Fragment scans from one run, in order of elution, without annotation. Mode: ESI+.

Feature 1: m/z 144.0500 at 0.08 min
80.638 / 4.8, 112.020 / 18.2, 113.025 / 100.0, 113.380 / 3.4, 115.719 / 1.7, 118.486 / 7.9

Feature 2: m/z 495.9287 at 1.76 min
271.990 / 29.0, 306.027 / 24.8, 344.000 / 31.5, 358.886 / 32.3, 360.922 / 31.5, 374.846 / 19.8, 376.893 / 35.7, 378.909 / 52.5, 380.878 / 38.6, 392.854 / 26.0, 394.899 / 19.3, 408.176 / 18.9, 419.925 / 24.0, 428.888 / 100.0, 436.918 / 24.0, 450.917 / 18.5, 472.897 / 58.4, 473.892 / 18.1

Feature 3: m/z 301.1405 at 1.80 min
121.956 / 19.9, 124.958 / 14.4, 131.068 / 29.4, 139.973 / 31.5, 214.022 / 14.4, 299.035 / 5.5, 301.138 / 100.0

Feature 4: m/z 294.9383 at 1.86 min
90.970 / 100.0, 113.030 / 87.7, 150.819 / 30.6, 264.877 / 12.2, 293.190 / 93.9

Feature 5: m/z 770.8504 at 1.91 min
106.969 / 39.8, 290.954 / 31.1, 294.943 / 100.0, 310.904 / 32.0, 333.900 / 30.1, 352.919 / 32.0, 362.921 / 62.2, 363.028 / 27.2, 365.092 / 43.7, 366.909 / 24.3, 414.855 / 31.1, 430.917 / 48.5, 440.149 / 29.1, 445.983 / 35.9, 500.999 / 50.5, 566.908 / 26.2, 623.216 / 28.1, 765.822 / 39.8

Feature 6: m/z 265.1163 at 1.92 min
99.023 / 7.4, 106.028 / 5.3, 109.026 / 4.4, 111.084 / 4.6, 112.022 / 4.6, 112.921 / 3.1, 113.025 / 39.8, 114.031 / 5.7, 120.076 / 4.7, 122.069 / 100.0, 123.067 / 5.9, 126.033 / 8.4, 144.048 / 31.8, 145.057 / 5.9, 147.185 / 1.9, 263.166 / 6.8

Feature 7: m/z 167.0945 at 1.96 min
94.045 / 6.7, 96.048 / 19.8, 103.053 / 5.4, 104.069 / 6.4, 110.071 / 7.3, 121.994 / 3.1, 122.070 / 100.0, 123.002 / 2.4, 123.099 / 6.4, 137.115 / 6.7, 139.095 / 17.9, 163.084 / 4.9

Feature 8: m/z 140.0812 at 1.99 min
105.040 / 29.2, 110.049 / 23.0, 119.119 / 17.4, 121.903 / 14.3, 122.056 / 100.0

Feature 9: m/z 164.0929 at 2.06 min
92.042 / 19.9, 93.030 / 44.9, 94.038 / 100.0, 100.072 / 33.1, 104.048 / 21.6, 105.041 / 45.3, 106.052 / 41.9, 107.066 / 28.7, 108.046 / 33.4, 118.052 / 19.9, 120.045 / 61.8, 121.051 / 92.6, 122.071 / 17.2, 123.089 / 40.9, 134.104 / 17.9, 146.077 / 51.4, 147.083 / 18.2, 164.097 / 63.2

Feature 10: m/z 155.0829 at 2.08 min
93.055 / 62.4, 94.053 / 30.5, 95.054 / 62.4, 99.088 / 100.0, 103.050 / 37.6, 106.061 / 33.3, 107.055 / 30.5, 108.064 / 81.5, 109.071 / 48.2, 110.046 / 47.5, 111.025 / 25.5, 113.038 / 46.8, 123.062 / 27.0, 128.068 / 29.8, 136.073 / 70.9, 137.103 / 26.2, 138.052 / 23.4, 155.086 / 34.0

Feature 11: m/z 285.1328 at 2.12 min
93.048 / 14.1, 103.059 / 6.2, 107.045 / 20.4, 109.068 / 5.7, 110.068 / 57.9, 111.075 / 6.6, 112.061 / 8.2, 114.053 / 6.2, 122.056 / 6.9, 123.058 / 6.9, 130.057 / 8.0, 137.061 / 11.8, 257.165 / 5.6, 259.146 / 7.6, 268.090 / 18.1, 269.156 / 10.7, 283.106 / 8.3, 285.132 / 100.0

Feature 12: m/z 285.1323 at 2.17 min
93.042 / 29.2, 98.057 / 17.8, 103.060 / 22.3, 106.035 / 10.7, 108.052 / 12.7, 109.053 / 17.7, 109.095 / 16.7, 110.076 / 31.7, 111.051 / 23.4, 123.068 / 12.7, 137.047 / 17.7, 251.035 / 10.6, 254.120 / 14.2, 257.130 / 10.0, 267.127 / 35.1, 269.131 / 16.9, 283.146 / 14.8, 285.133 / 100.0

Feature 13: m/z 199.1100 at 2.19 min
79.015 / 37.5, 91.055 / 39.4, 94.043 / 46.1, 95.083 / 45.2, 96.037 / 31.7, 100.071 / 76.9, 102.092 / 50.0, 107.051 / 85.6, 109.077 / 90.4, 110.051 / 44.2, 112.038 / 36.5, 118.056 / 63.5, 120.052 / 46.1, 121.069 / 80.8, 125.071 / 46.1, 139.125 / 49.0, 163.094 / 39.4, 181.106 / 100.0

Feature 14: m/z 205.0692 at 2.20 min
94.061 / 23.9, 95.050 / 57.5, 96.039 / 100.0, 100.068 / 35.4, 103.047 / 39.8, 104.048 / 32.7, 105.071 / 33.6, 107.055 / 92.9, 108.063 / 99.1, 113.076 / 30.1, 120.084 / 35.4, 123.022 / 19.5, 125.042 / 39.8, 133.050 / 31.0, 137.068 / 35.4, 141.072 / 78.8, 142.111 / 31.9, 160.085 / 28.3

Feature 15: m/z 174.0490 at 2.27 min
96.061 / 18.6, 98.060 / 59.6, 102.047 / 100.0, 103.050 / 45.5, 109.057 / 24.4, 110.904 / 5.1, 116.081 / 35.3, 117.064 / 20.5, 118.072 / 23.1, 119.050 / 22.4, 129.936 / 10.3, 130.053 / 26.3, 146.070 / 19.2

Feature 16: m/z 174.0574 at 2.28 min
91.050 / 22.3, 102.045 / 64.5, 102.115 / 4.8, 103.048 / 100.0, 103.140 / 8.4, 111.950 / 7.2, 112.021 / 22.3, 113.028 / 36.7, 128.031 / 19.3, 129.960 / 14.5, 130.060 / 38.5, 144.070 / 28.3

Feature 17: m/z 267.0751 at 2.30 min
49.941 / 8.1, 91.054 / 31.1, 94.034 / 21.6, 96.036 / 36.5, 107.045 / 29.1, 108.066 / 37.8, 110.036 / 89.8, 112.046 / 23.0, 113.032 / 31.1, 115.033 / 8.1, 119.028 / 89.2, 126.041 / 27.0, 133.055 / 4.1, 136.057 / 100.0, 137.044 / 73.6, 146.116 / 14.9, 153.030 / 23.0, 267.076 / 70.9

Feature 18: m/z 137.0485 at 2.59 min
91.049 / 37.0, 94.041 / 100.0, 110.036 / 31.5

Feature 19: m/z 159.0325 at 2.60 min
100.022 / 94.6, 128.008 / 100.0, 128.498 / 16.3, 129.021 / 31.5, 134.472 / 9.8

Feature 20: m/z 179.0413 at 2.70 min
100.067 / 46.3, 105.053 / 100.0, 106.069 / 14.8, 108.002 / 50.0, 108.070 / 50.0, 108.986 / 11.1, 109.090 / 4.6, 120.039 / 46.3, 121.068 / 66.7, 122.058 / 31.5, 124.011 / 27.8, 131.060 / 26.9, 133.046 / 17.6, 161.067 / 39.8

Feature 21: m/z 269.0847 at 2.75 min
94.031 / 18.0, 98.055 / 13.0, 103.057 / 12.5, 110.033 / 61.3, 111.069 / 9.2, 112.021 / 3.5, 119.037 / 49.4, 120.038 / 9.0, 120.101 / 3.0, 121.051 / 15.0, 124.075 / 9.2, 136.059 / 95.8, 136.934 / 3.5, 137.046 / 100.0, 138.038 / 15.5, 165.108 / 13.0, 267.203 / 12.5, 267.318 / 2.5

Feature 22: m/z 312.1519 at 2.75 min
86.974 / 7.0, 97.026 / 47.7, 98.102 / 5.9, 108.042 / 6.8, 110.030 / 6.3, 111.039 / 7.0, 136.062 / 17.1, 137.074 / 6.6, 138.959 / 5.9, 146.072 / 6.0, 148.055 / 7.3, 157.054 / 7.6, 250.092 / 6.8, 254.077 / 7.3, 280.130 / 6.0, 282.008 / 6.5, 294.018 / 7.5, 312.155 / 100.0

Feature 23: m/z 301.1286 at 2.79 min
91.052 / 7.8, 97.043 / 6.6, 97.966 / 7.0, 110.070 / 32.8, 111.073 / 6.0, 113.069 / 8.5, 121.064 / 7.2, 124.068 / 6.5, 125.036 / 7.9, 130.059 / 6.3, 136.080 / 15.7, 158.058 / 6.9, 271.068 / 7.0, 273.141 / 13.2, 283.138 / 5.9, 284.095 / 14.7, 285.117 / 6.5, 301.127 / 100.0

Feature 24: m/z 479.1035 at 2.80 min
100.080 / 10.7, 106.065 / 11.9, 113.951 / 10.5, 117.062 / 10.5, 136.072 / 18.2, 137.037 / 14.4, 148.047 / 12.4, 251.043 / 100.0, 254.135 / 10.5, 258.054 / 10.5, 282.112 / 11.9, 293.107 / 13.9, 305.092 / 13.6, 315.744 / 11.7, 324.017 / 12.2, 324.106 / 12.9, 333.072 / 10.7, 341.095 / 12.4

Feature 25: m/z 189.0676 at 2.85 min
89.037 / 35.5, 98.049 / 32.3, 100.130 / 26.9, 101.052 / 48.4, 103.048 / 43.0, 106.062 / 14.0, 111.069 / 38.7, 115.051 / 48.4, 117.052 / 46.2, 120.047 / 43.0, 130.047 / 100.0, 131.015 / 11.8, 133.066 / 39.8, 144.089 / 47.3, 162.076 / 38.7

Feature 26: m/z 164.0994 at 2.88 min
59.953 / 13.0, 71.960 / 17.9, 91.025 / 35.8, 92.051 / 39.8, 94.040 / 62.6, 96.052 / 24.4, 103.053 / 100.0, 104.054 / 33.3, 105.066 / 43.1, 106.068 / 53.7, 107.065 / 23.6, 121.038 / 43.1, 123.062 / 37.4, 152.043 / 14.6

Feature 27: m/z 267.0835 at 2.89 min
101.055 / 52.0, 103.972 / 23.5, 108.080 / 42.2, 109.076 / 33.3, 110.037 / 66.7, 119.032 / 100.0, 123.074 / 36.3, 125.128 / 25.5, 133.048 / 31.4, 137.040 / 64.7, 144.056 / 38.2, 148.070 / 38.2, 151.989 / 38.2, 152.068 / 28.4, 158.979 / 25.5, 194.074 / 37.3, 256.312 / 24.5, 265.060 / 68.6

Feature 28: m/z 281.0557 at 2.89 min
91.053 / 100.0, 99.069 / 18.4, 101.015 / 71.3, 107.057 / 50.6, 110.054 / 43.7, 113.017 / 55.1, 117.052 / 75.9, 119.051 / 28.7, 121.031 / 73.6, 123.065 / 47.1, 124.040 / 50.6, 129.065 / 47.1, 134.054 / 47.1, 136.053 / 46.0, 150.070 / 41.4, 151.056 / 16.1, 152.057 / 36.8, 279.114 / 57.4

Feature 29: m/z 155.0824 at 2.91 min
98.121 / 17.1, 99.098 / 28.2, 107.135 / 19.2, 108.083 / 21.4, 109.070 / 2.6, 122.088 / 21.4, 127.082 / 100.0, 128.007 / 5.6, 128.081 / 22.2, 153.090 / 19.2

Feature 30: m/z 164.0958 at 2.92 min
93.025 / 54.1, 94.041 / 19.4, 96.048 / 19.9, 103.047 / 37.0, 105.007 / 9.5, 105.070 / 93.4, 106.069 / 18.5, 107.043 / 27.5, 108.044 / 28.0, 118.063 / 46.4, 120.037 / 80.6, 121.052 / 100.0, 122.051 / 60.2, 133.062 / 11.4, 149.062 / 21.3

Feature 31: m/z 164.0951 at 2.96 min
93.029 / 49.4, 94.032 / 54.5, 95.051 / 20.2, 105.066 / 81.5, 106.062 / 53.7, 107.032 / 24.9, 108.040 / 58.3, 119.034 / 49.8, 120.044 / 60.1, 121.062 / 50.6, 122.058 / 70.0, 123.065 / 33.5, 135.129 / 20.6, 137.072 / 17.2, 150.055 / 14.6, 152.030 / 19.7, 162.075 / 23.2, 164.094 / 100.0

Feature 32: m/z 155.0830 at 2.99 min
83.103 / 3.1, 98.066 / 26.2, 99.086 / 100.0, 107.053 / 22.2, 108.073 / 20.0, 110.057 / 17.3, 112.072 / 19.6, 127.070 / 16.9, 133.822 / 2.7, 134.079 / 20.4, 137.020 / 8.4, 142.018 / 12.9, 155.085 / 45.3

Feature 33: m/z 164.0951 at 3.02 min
93.032 / 21.9, 94.037 / 49.4, 95.040 / 8.6, 96.046 / 7.6, 104.052 / 9.1, 105.067 / 41.9, 106.069 / 12.8, 107.031 / 24.4, 108.044 / 47.7, 119.038 / 29.0, 120.040 / 71.9, 121.050 / 100.0, 122.055 / 14.0, 123.062 / 7.1, 125.062 / 8.1, 148.063 / 15.1, 149.077 / 7.2, 164.095 / 35.9

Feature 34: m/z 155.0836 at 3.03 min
95.057 / 74.3, 99.087 / 72.1, 106.958 / 10.0, 112.071 / 35.7, 127.085 / 70.7, 155.080 / 100.0

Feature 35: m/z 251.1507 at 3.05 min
93.045 / 6.8, 96.063 / 4.8, 97.034 / 4.4, 103.052 / 16.0, 106.073 / 4.1, 107.049 / 8.0, 109.038 / 20.3, 110.068 / 100.0, 113.026 / 5.5, 115.068 / 8.4, 122.061 / 4.7, 124.052 / 4.5, 127.047 / 43.1, 128.048 / 10.5, 130.069 / 13.3, 131.966 / 4.2, 204.076 / 4.0, 251.154 / 12.1

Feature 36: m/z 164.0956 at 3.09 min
92.024 / 12.3, 93.029 / 30.2, 94.037 / 42.1, 97.059 / 7.6, 105.062 / 24.8, 106.042 / 8.6, 107.039 / 37.2, 108.047 / 16.6, 109.031 / 7.6, 119.032 / 25.8, 120.040 / 58.5, 121.048 / 100.0, 122.061 / 23.7, 123.069 / 17.7, 135.065 / 7.6, 148.088 / 8.0, 149.078 / 5.6, 164.096 / 82.2

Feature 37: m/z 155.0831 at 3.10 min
94.028 / 13.5, 95.057 / 15.1, 98.065 / 13.9, 99.094 / 38.5, 100.083 / 16.7, 108.071 / 22.6, 109.113 / 8.7, 110.073 / 19.0, 111.072 / 18.7, 124.088 / 17.5, 127.085 / 100.0, 129.089 / 10.3, 138.053 / 12.7, 141.945 / 13.1, 155.084 / 28.2

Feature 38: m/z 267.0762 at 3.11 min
92.044 / 47.2, 98.054 / 48.3, 99.086 / 77.5, 108.049 / 50.6, 109.050 / 56.2, 112.970 / 61.8, 113.028 / 92.1, 122.076 / 100.0, 125.068 / 34.8, 127.117 / 53.9, 128.074 / 47.2, 129.019 / 38.2, 130.063 / 51.7, 138.041 / 50.6, 144.094 / 20.2, 196.034 / 47.2, 250.098 / 79.8, 265.086 / 49.4

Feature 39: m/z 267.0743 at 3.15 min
96.052 / 56.4, 99.094 / 89.1, 100.001 / 49.1, 100.076 / 100.0, 102.951 / 20.0, 106.058 / 81.8, 109.093 / 63.7, 112.077 / 78.2, 119.046 / 83.6, 129.064 / 63.7, 265.101 / 81.8

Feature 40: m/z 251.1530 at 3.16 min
93.039 / 22.9, 94.046 / 15.4, 95.054 / 6.7, 97.029 / 5.6, 99.064 / 2.8, 107.049 / 3.8, 108.051 / 11.1, 109.035 / 3.2, 110.071 / 100.0, 111.073 / 7.4, 112.092 / 2.7, 115.044 / 3.1, 121.087 / 3.8, 126.043 / 3.8, 128.048 / 2.9, 130.087 / 2.8, 138.068 / 4.0, 141.082 / 3.4

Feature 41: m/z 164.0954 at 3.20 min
92.024 / 8.1, 93.029 / 29.0, 94.037 / 47.9, 95.038 / 6.4, 96.052 / 7.3, 105.067 / 36.2, 106.071 / 9.9, 107.042 / 13.2, 108.046 / 30.1, 119.032 / 32.5, 120.042 / 54.4, 121.049 / 100.0, 122.060 / 18.9, 123.067 / 19.9, 137.083 / 6.8, 148.060 / 7.0, 149.075 / 11.6, 164.092 / 95.9

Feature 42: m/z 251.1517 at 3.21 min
91.054 / 3.7, 92.044 / 2.6, 93.043 / 11.4, 94.045 / 3.4, 95.057 / 8.5, 97.024 / 4.1, 104.048 / 2.6, 105.038 / 1.7, 106.038 / 1.8, 107.046 / 3.6, 108.048 / 2.0, 110.070 / 100.0, 111.071 / 4.6, 113.024 / 1.7, 114.047 / 2.0, 119.055 / 4.4, 122.068 / 2.3, 123.065 / 2.8

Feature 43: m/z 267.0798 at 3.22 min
103.051 / 57.7, 104.040 / 82.7, 106.069 / 86.5, 121.057 / 75.0, 125.971 / 26.9, 127.053 / 71.1, 133.077 / 78.8, 135.050 / 100.0, 136.063 / 80.8, 145.001 / 9.6, 154.064 / 92.3, 165.996 / 100.0

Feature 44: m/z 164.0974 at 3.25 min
93.027 / 15.7, 94.036 / 45.2, 96.054 / 15.8, 103.050 / 8.2, 105.072 / 40.9, 106.042 / 6.5, 107.038 / 27.5, 108.046 / 30.4, 109.059 / 7.2, 110.068 / 7.6, 119.034 / 35.7, 120.039 / 93.2, 121.049 / 72.3, 122.060 / 24.3, 123.065 / 25.8, 136.033 / 4.6, 149.074 / 5.2, 164.096 / 100.0

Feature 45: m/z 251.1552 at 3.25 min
93.043 / 17.4, 94.041 / 2.9, 95.058 / 4.6, 98.057 / 4.0, 107.050 / 4.7, 108.057 / 2.5, 109.061 / 2.4, 110.068 / 100.0, 111.073 / 11.2, 120.083 / 2.6, 121.044 / 3.6, 130.079 / 2.1, 138.066 / 6.5, 166.094 / 2.7, 172.072 / 2.5, 178.135 / 3.4, 211.167 / 2.4, 249.132 / 2.7

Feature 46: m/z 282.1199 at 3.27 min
94.034 / 25.2, 95.060 / 17.0, 97.018 / 24.8, 99.010 / 21.1, 106.032 / 17.4, 107.071 / 23.9, 118.063 / 8.3, 119.034 / 82.1, 122.070 / 17.4, 124.054 / 12.4, 134.057 / 21.1, 136.064 / 93.1, 150.082 / 34.9, 264.100 / 9.6, 270.868 / 6.0, 280.112 / 100.0, 280.315 / 2.8

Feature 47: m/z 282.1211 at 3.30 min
61.033 / 7.5, 70.063 / 7.1, 94.037 / 44.7, 106.035 / 36.0, 107.090 / 19.0, 110.043 / 25.3, 119.041 / 33.2, 121.050 / 6.7, 121.988 / 6.7, 124.062 / 19.4, 133.053 / 22.5, 134.049 / 13.4, 136.066 / 52.6, 150.093 / 18.6, 259.086 / 18.6, 264.097 / 11.5, 265.876 / 9.5, 280.098 / 100.0

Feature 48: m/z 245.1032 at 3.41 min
96.028 / 1.7, 97.074 / 5.2, 98.054 / 13.5, 105.037 / 2.3, 107.052 / 2.7, 108.064 / 2.4, 110.019 / 2.4, 112.022 / 2.5, 125.069 / 100.0, 126.075 / 3.7, 127.039 / 2.1, 130.051 / 2.3, 132.071 / 2.7, 134.043 / 2.5, 135.061 / 1.7, 144.103 / 2.1, 153.091 / 4.0, 181.102 / 11.2

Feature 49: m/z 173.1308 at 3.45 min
101.053 / 18.2, 102.058 / 36.4, 103.060 / 32.4, 114.087 / 100.0, 115.084 / 64.2, 128.941 / 18.2, 130.079 / 22.2, 131.108 / 15.9, 133.918 / 2.8

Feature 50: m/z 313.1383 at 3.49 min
95.055 / 18.6, 97.027 / 53.0, 99.026 / 23.1, 107.045 / 18.6, 108.038 / 16.6, 111.048 / 17.0, 112.017 / 15.0, 113.028 / 100.0, 121.068 / 21.1, 126.039 / 40.9, 136.012 / 16.2, 144.052 / 39.7, 248.142 / 21.1, 269.074 / 32.4, 282.124 / 18.2, 296.099 / 17.8, 311.151 / 52.2, 313.134 / 97.2

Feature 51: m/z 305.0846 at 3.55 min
104.047 / 45.8, 106.058 / 15.0, 107.072 / 47.6, 108.048 / 41.1, 113.032 / 29.0, 119.057 / 25.2, 123.071 / 34.6, 145.047 / 4.7, 210.232 / 21.5, 258.890 / 9.3, 260.103 / 37.4, 270.088 / 30.8, 274.082 / 23.4, 279.010 / 12.1, 287.116 / 38.3, 288.123 / 25.2, 302.677 / 19.6, 303.141 / 100.0

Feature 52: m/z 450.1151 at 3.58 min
96.038 / 100.0, 106.994 / 36.4, 107.051 / 35.7, 110.022 / 55.9, 147.010 / 31.2, 156.073 / 34.4, 298.047 / 34.4, 312.075 / 33.1, 337.072 / 47.4, 362.056 / 38.3, 369.113 / 35.7, 380.075 / 41.6, 381.075 / 75.3, 382.073 / 33.8, 405.100 / 54.5, 405.273 / 33.1, 406.096 / 43.5, 407.094 / 39.0

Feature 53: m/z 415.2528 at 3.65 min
96.040 / 15.2, 108.073 / 7.0, 111.037 / 7.0, 114.089 / 8.7, 126.055 / 7.3, 129.057 / 7.2, 131.060 / 9.4, 152.050 / 7.0, 154.083 / 7.0, 164.085 / 6.7, 171.114 / 9.4, 282.102 / 7.0, 283.263 / 7.5, 318.097 / 7.2, 396.143 / 14.7, 397.160 / 7.2, 413.120 / 15.7, 415.258 / 100.0

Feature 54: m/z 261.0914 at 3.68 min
96.001 / 52.7, 98.051 / 17.4, 100.071 / 22.3, 105.065 / 20.1, 107.052 / 98.4, 109.034 / 46.2, 110.059 / 28.8, 112.036 / 27.7, 120.039 / 39.7, 124.033 / 31.5, 125.069 / 100.0, 127.046 / 18.5, 130.063 / 45.1, 142.054 / 21.2, 143.077 / 20.1, 144.062 / 27.2, 231.265 / 17.4, 259.174 / 54.9

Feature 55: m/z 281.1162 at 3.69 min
92.049 / 7.6, 95.006 / 9.7, 105.115 / 7.3, 106.041 / 9.1, 108.047 / 10.6, 113.067 / 16.2, 122.069 / 7.4, 123.081 / 21.6, 128.045 / 9.9, 130.065 / 7.4, 144.052 / 8.6, 151.057 / 7.3, 164.068 / 7.6, 261.140 / 8.0, 263.160 / 8.4, 264.110 / 10.6, 279.117 / 13.4, 281.114 / 100.0

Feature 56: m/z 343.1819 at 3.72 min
86.096 / 6.0, 95.059 / 10.4, 96.048 / 5.9, 97.071 / 6.3, 109.080 / 18.4, 131.066 / 5.9, 261.153 / 5.9, 279.090 / 8.0, 299.018 / 6.5, 300.995 / 6.2, 309.045 / 6.2, 311.230 / 7.4, 324.133 / 7.4, 325.175 / 18.2, 327.171 / 7.2, 341.151 / 7.4, 341.257 / 8.0, 343.183 / 100.0

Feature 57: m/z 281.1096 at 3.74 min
94.036 / 9.8, 96.053 / 9.1, 97.066 / 9.1, 100.072 / 9.3, 106.059 / 10.5, 107.045 / 28.3, 108.054 / 31.6, 113.027 / 8.3, 119.035 / 16.7, 121.049 / 9.8, 122.070 / 56.4, 123.075 / 100.0, 124.073 / 10.3, 137.042 / 12.0, 231.985 / 8.0, 254.162 / 8.9, 262.099 / 14.2, 279.081 / 19.6

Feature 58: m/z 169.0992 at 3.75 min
94.043 / 5.8, 95.043 / 19.1, 98.005 / 18.3, 98.058 / 100.0, 99.061 / 33.2, 106.062 / 37.4, 107.063 / 22.4, 107.991 / 7.1, 108.063 / 24.5, 109.087 / 10.8, 118.073 / 14.5, 122.076 / 44.8, 124.072 / 35.3, 126.049 / 37.8, 133.873 / 7.5, 135.085 / 15.8, 141.100 / 12.9, 150.082 / 16.2

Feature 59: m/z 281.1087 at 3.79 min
91.041 / 2.3, 95.070 / 2.4, 99.041 / 2.2, 107.045 / 2.6, 108.053 / 6.3, 121.045 / 6.3, 122.066 / 10.8, 123.077 / 52.5, 124.075 / 12.6, 136.075 / 2.7, 138.097 / 2.2, 160.038 / 3.0, 164.090 / 2.6, 184.830 / 3.4, 263.136 / 2.7, 264.137 / 3.8, 279.093 / 9.5, 281.106 / 100.0

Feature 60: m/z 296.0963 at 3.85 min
107.052 / 26.5, 108.053 / 47.5, 111.045 / 30.9, 114.085 / 21.6, 114.979 / 24.7, 119.031 / 29.6, 122.053 / 24.1, 123.034 / 24.7, 124.072 / 21.0, 130.044 / 21.6, 135.032 / 30.2, 263.138 / 37.6, 264.081 / 53.7, 278.100 / 100.0, 279.086 / 24.1, 280.151 / 30.9, 281.114 / 29.6, 293.044 / 25.3

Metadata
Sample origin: Bacteria (unidentified marine isolate)
Acquired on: micrOTOF-Q II
Insecticidal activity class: B
Extract: ethyl acetate
Material: bacterial culture extract
Medium: A1 liquid medium
Method: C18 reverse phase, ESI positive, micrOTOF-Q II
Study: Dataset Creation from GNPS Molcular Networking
